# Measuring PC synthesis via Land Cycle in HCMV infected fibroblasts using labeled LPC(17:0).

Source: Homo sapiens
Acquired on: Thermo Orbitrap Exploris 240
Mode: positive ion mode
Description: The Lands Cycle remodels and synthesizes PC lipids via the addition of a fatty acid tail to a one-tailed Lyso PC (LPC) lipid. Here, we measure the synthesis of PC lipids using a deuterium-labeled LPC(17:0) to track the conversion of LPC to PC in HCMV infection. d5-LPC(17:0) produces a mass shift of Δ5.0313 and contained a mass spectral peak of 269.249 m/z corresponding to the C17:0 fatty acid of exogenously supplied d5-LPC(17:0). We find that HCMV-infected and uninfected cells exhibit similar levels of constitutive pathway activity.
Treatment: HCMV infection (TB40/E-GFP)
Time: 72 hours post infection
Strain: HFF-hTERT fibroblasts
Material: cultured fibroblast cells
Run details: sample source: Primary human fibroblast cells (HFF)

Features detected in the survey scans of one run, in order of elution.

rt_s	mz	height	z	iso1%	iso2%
536	742.6728	6.8e5	1	51	12
536	674.6255	6.1e5	1	46	-
536	652.5875	5.2e5	1	60	-
536	612.6088	2.7e5	1	49	-
536	1244.0602	2.7e5	1	64	43
536	707.7020	2.4e5	1	64	-
536	692.6662	2.0e5	-	-	-
536	617.5504	1.9e5	-	-	-
536	605.5621	1.9e5	-	-	-
536	657.5850	1.9e5	-	-	-
536	686.5850	1.8e5	-	-	-
536	852.7304	1.8e5	1	52	-
536	793.7571	1.2e5	-	-	-
536	689.6810	1.1e5	-	-	-
536	593.5502	1.1e5	-	-	-
536	1293.1470	1.1e5	-	-	-
536	789.7612	1.1e5	-	-	-
537	597.5453	7.2e5	1	40	-
537	826.6675	2.7e5	1	53	-
537	663.5340	2.7e5	1	44	-
537	857.6823	2.6e5	1	30	-
537	1221.0965	2.0e5	1	81	-
537	700.6328	1.8e5	-	-	-
537	552.5711	1.8e5	-	-	-
537	766.6538	1.0e5	-	-	-
537	550.5559	8.7e4	-	-	-
537	799.6402	8.5e4	-	-	-
538	1211.1091	6.4e5	1	93	55
538	534.5244	5.8e5	1	46	-
538	670.6346	5.1e5	1	56	15
538	802.6668	4.8e5	1	73	18
538	658.5782	4.0e5	1	54	-
538	641.5821	3.4e5	-	-	-
538	756.6883	3.3e5	1	58	-
538	827.7007	2.1e5	-	-	-
538	677.4860	2.0e5	1	63	-
538	696.6497	1.9e5	1	61	-
538	784.7199	1.5e5	1	47	-
538	1261.0762	1.3e5	-	-	-
538	876.6851	1.1e5	-	-	-
538	786.6800	1.1e5	-	-	-
538	817.4723	9.8e4	-	-	-
538	818.7191	9.6e5	1	30	-
538	635.5012	8.5e5	1	39	11
538	687.5148	7.6e5	1	48	13
538	844.6792	3.5e5	-	-	-
538	839.6965	2.9e5	1	42	-
538	755.5025	2.8e5	1	43	-
538	681.4990	2.2e5	1	51	-
538	628.5868	2.2e5	1	47	-
538	1009.8044	1.9e5	1	52	-
538	749.4855	1.8e5	-	-	-
538	704.5048	1.6e5	-	-	-
538	685.5164	1.5e5	-	-	-
538	882.6944	1.2e5	1	81	-
538	1187.9979	8.3e4	-	-	-
538	706.5405	8.1e4	-	-	-
538	409.1622	8.0e4	-	-	-
539	676.6602	1.9e5	1	41	-
539	586.5921	1.2e5	-	-	-
539	427.1726	1.2e5	-	-	-
540	868.7601	1.1e5	-	-	-
541	603.5325	6.4e5	1	35	-
541	682.6711	3.4e5	1	44	-
541	606.6184	2.3e5	1	48	-
541	784.6663	2.0e5	1	50	-
541	563.5398	5.1e5	1	38	-
541	626.6357	1.8e5	-	-	-
541	325.2737	9.5e4	-	-	-
542	664.5877	7.3e5	1	45	11
542	669.5431	4.2e5	1	45	-
542	828.7296	4.2e5	-	-	-
542	748.6817	4.1e5	1	57	-
542	850.7114	4.0e5	1	42	-
542	645.6186	3.5e5	-	-	-
542	646.6091	3.0e5	1	43	-
542	339.2893	2.6e5	1	27	-
542	725.7486	2.4e5	1	54	-
542	650.5745	2.4e5	1	40	-
542	582.5544	1.6e5	-	-	-
542	623.5605	1.1e5	-	-	-
542	734.6656	8.0e4	-	-	-
543	668.6552	2.5e5	1	51	-
543	729.7131	1.9e5	1	66	-
543	768.6895	1.8e5	1	63	-
543	610.5807	1.2e5	1	47	-
543	689.5502	8.9e4	-	-	-
543	782.7039	8.0e4	-	-	-
543	740.6762	4.2e5	1	53	-
543	674.6460	3.8e5	1	50	-
543	710.6659	2.8e5	1	48	-
543	656.6352	2.6e5	1	41	-
543	682.6347	1.9e5	1	58	-
543	536.5401	1.9e5	-	-	-
543	845.6825	1.8e5	-	-	-
543	775.7676	1.3e5	1	73	-
543	887.7258	8.9e4	-	-	-
543	666.6397	8.8e4	-	-	-
543	661.5168	8.6e4	-	-	-
543	752.6759	8.1e4	-	-	-
